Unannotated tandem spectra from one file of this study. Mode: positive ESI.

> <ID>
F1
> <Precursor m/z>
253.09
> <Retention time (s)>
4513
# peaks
253.09 = 999,
150.95 = 85,
236.15 = 78,
206.07 = 58,
235.41 = 32,
238.21 = 28,
218.09 = 28,
225.10 = 23,
239.09 = 15,
226.22 = 13,
151.91 = 11,
145.99 = 8,
198.04 = 7,
217.21 = 6,
197.08 = 6,
208.02 = 6,
170.08 = 5
$$$$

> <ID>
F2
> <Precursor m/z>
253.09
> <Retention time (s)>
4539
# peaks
150.97 = 999,
253.09 = 794,
235.20 = 570,
129.01 = 117,
217.21 = 102,
238.00 = 88,
211.20 = 79,
207.26 = 72,
225.13 = 69,
214.86 = 63,
119.01 = 57,
159.27 = 50,
165.10 = 49,
183.26 = 47,
180.14 = 43,
194.13 = 39,
251.15 = 39,
179.15 = 34,
197.37 = 34,
189.08 = 30,
234.05 = 30,
163.04 = 28,
149.30 = 27,
103.00 = 26,
169.01 = 25,
152.09 = 23,
185.27 = 22,
124.29 = 22,
94.83 = 21,
109.27 = 20,
120.88 = 20,
147.20 = 19,
107.15 = 17,
166.20 = 17,
154.97 = 16,
206.64 = 15
$$$$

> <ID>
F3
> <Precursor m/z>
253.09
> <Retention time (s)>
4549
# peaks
253.09 = 999,
236.11 = 143,
150.94 = 105,
206.04 = 79,
235.47 = 37,
238.24 = 26,
152.03 = 18,
225.21 = 18,
218.13 = 14,
217.16 = 10,
226.22 = 10,
197.93 = 9,
207.77 = 8,
236.99 = 8,
218.98 = 8,
161.18 = 7,
197.06 = 7,
129.09 = 6,
169.18 = 6,
167.97 = 6,
208.85 = 5,
175.95 = 5,
109.05 = 5,
122.87 = 5
$$$$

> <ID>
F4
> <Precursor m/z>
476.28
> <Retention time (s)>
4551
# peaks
458.17 = 999,
335.30 = 518,
415.23 = 91,
261.24 = 23,
304.41 = 22,
243.21 = 13
$$$$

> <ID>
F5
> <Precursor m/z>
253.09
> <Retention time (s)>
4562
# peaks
150.95 = 999,
253.09 = 668,
235.18 = 524,
238.15 = 220,
211.19 = 111,
225.21 = 96,
128.94 = 89,
217.02 = 77,
231.71 = 69,
167.07 = 65,
179.02 = 58,
183.41 = 56,
185.23 = 51,
147.81 = 48,
112.86 = 48,
152.18 = 47,
207.29 = 44,
225.85 = 42,
222.19 = 37,
141.03 = 36,
221.29 = 34,
171.17 = 34,
197.24 = 34,
169.12 = 34,
154.02 = 33,
95.14 = 30,
138.85 = 26,
234.26 = 25,
152.97 = 25,
125.04 = 24,
239.24 = 24,
194.16 = 21,
208.80 = 21,
175.03 = 19,
104.66 = 19,
108.98 = 17
$$$$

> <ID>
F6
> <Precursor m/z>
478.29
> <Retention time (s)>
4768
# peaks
337.25 = 999,
460.34 = 58
$$$$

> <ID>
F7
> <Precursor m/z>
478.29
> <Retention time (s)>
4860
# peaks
460.24 = 999,
337.33 = 491,
417.27 = 39,
263.25 = 24,
245.24 = 12
$$$$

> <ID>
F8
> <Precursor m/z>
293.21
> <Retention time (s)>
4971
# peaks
275.20 = 999,
257.25 = 53,
235.21 = 21,
239.10 = 15,
217.34 = 14,
214.96 = 13,
206.99 = 12,
219.11 = 11
$$$$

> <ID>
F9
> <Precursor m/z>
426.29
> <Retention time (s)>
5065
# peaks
408.28 = 999,
407.65 = 263,
409.24 = 251,
339.31 = 180,
368.64 = 152,
369.52 = 113,
373.00 = 107,
380.26 = 107,
398.13 = 106,
181.85 = 99,
390.96 = 91,
291.87 = 84,
281.09 = 78,
338.01 = 78,
314.81 = 77,
337.03 = 77,
377.55 = 64,
357.34 = 60,
208.08 = 57,
389.98 = 57,
305.09 = 54,
383.29 = 50,
406.27 = 47,
310.20 = 42,
332.11 = 38,
366.25 = 34,
352.27 = 33,
167.16 = 33,
324.17 = 31,
395.19 = 31,
297.99 = 28,
417.24 = 25,
346.34 = 25,
340.13 = 25,
218.97 = 24,
189.20 = 23
$$$$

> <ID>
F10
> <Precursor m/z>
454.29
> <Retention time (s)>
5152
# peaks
436.20 = 999,
313.30 = 392,
393.13 = 28,
282.45 = 11
$$$$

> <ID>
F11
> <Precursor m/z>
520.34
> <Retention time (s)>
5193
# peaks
502.42 = 999,
184.04 = 783
$$$$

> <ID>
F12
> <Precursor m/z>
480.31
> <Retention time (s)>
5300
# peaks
462.20 = 999,
339.36 = 484,
419.13 = 70
$$$$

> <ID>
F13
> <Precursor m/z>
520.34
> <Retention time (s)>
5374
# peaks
502.39 = 999,
184.07 = 137
$$$$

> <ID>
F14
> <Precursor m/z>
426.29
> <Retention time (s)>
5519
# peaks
408.27 = 999,
407.53 = 256,
319.46 = 204,
390.09 = 191,
367.14 = 166,
252.14 = 157,
416.97 = 155,
390.89 = 136,
281.21 = 125,
395.41 = 125,
336.27 = 124,
345.43 = 104,
194.97 = 101,
303.98 = 83,
354.60 = 82,
263.26 = 81,
409.56 = 78,
268.15 = 76,
324.28 = 70,
383.18 = 69,
272.24 = 66,
365.64 = 65,
300.99 = 63,
295.31 = 62,
261.28 = 62,
244.14 = 57,
397.32 = 55,
123.05 = 54,
275.19 = 51,
328.56 = 50,
207.19 = 47,
265.07 = 46,
377.21 = 46,
292.16 = 42,
224.20 = 41,
381.29 = 40
$$$$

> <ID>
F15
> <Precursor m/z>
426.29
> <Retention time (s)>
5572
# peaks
408.26 = 999,
398.31 = 258,
339.37 = 235,
389.66 = 193,
369.98 = 153,
305.50 = 151,
395.03 = 139,
144.98 = 129,
390.76 = 128,
338.27 = 125,
286.53 = 117,
332.18 = 114,
380.51 = 104,
377.28 = 101,
384.80 = 100,
407.20 = 85,
337.32 = 72,
199.10 = 69,
336.26 = 65,
265.36 = 64,
150.03 = 64,
328.73 = 61,
231.14 = 59,
202.94 = 58,
334.16 = 57,
197.15 = 54,
210.88 = 52,
383.82 = 52,
245.44 = 51,
340.32 = 47,
326.21 = 44,
381.14 = 44,
241.88 = 43,
426.65 = 42,
383.17 = 40,
153.11 = 38
$$$$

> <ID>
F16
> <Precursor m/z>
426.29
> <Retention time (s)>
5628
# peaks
408.28 = 999,
390.47 = 347,
353.01 = 250,
301.36 = 201,
380.32 = 189,
394.95 = 160,
314.29 = 158,
363.35 = 153,
239.42 = 141,
263.46 = 125,
407.17 = 118,
339.47 = 117,
160.99 = 95,
201.05 = 91,
398.28 = 89,
307.66 = 88,
163.13 = 87,
273.02 = 86,
341.27 = 81,
313.32 = 77,
203.91 = 75,
159.78 = 74,
291.89 = 66,
281.18 = 66,
171.11 = 65,
294.24 = 63,
332.33 = 58,
282.33 = 58,
189.30 = 54,
377.02 = 53,
169.42 = 53,
236.96 = 49,
385.16 = 48,
145.07 = 46,
338.45 = 41,
187.31 = 37
$$$$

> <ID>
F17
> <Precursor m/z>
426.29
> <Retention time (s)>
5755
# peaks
408.27 = 999,
390.63 = 237,
281.50 = 122,
339.33 = 106,
145.14 = 92,
407.48 = 77,
226.35 = 68,
354.10 = 65,
172.49 = 63,
177.38 = 56,
349.42 = 53,
357.11 = 51,
392.12 = 47,
381.33 = 45,
262.85 = 44,
377.25 = 43,
409.51 = 40,
378.17 = 40,
271.21 = 38,
241.20 = 37,
317.47 = 37,
395.97 = 37,
398.50 = 36,
270.08 = 36,
323.18 = 36,
328.49 = 35,
205.80 = 33,
131.20 = 30,
269.20 = 29,
309.14 = 29,
268.35 = 28,
231.23 = 28,
366.23 = 27,
170.99 = 27,
247.26 = 26,
295.30 = 26
$$$$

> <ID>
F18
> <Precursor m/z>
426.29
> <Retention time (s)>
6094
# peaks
408.27 = 999,
381.11 = 332,
407.41 = 212,
380.14 = 181,
398.63 = 164,
391.39 = 157,
384.62 = 142,
394.48 = 140,
212.19 = 129,
363.24 = 123,
411.04 = 117,
226.29 = 114,
286.08 = 113,
397.49 = 113,
243.39 = 112,
339.26 = 111,
383.36 = 107,
161.17 = 106,
292.91 = 102,
370.20 = 100,
255.09 = 96,
366.57 = 96,
326.24 = 83,
335.55 = 78,
331.93 = 70,
127.26 = 69,
242.35 = 65,
205.63 = 65,
350.86 = 64,
395.38 = 63,
409.34 = 56,
235.08 = 56,
251.98 = 54,
379.05 = 54,
390.49 = 49,
233.27 = 49
$$$$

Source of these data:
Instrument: LTQ-FT
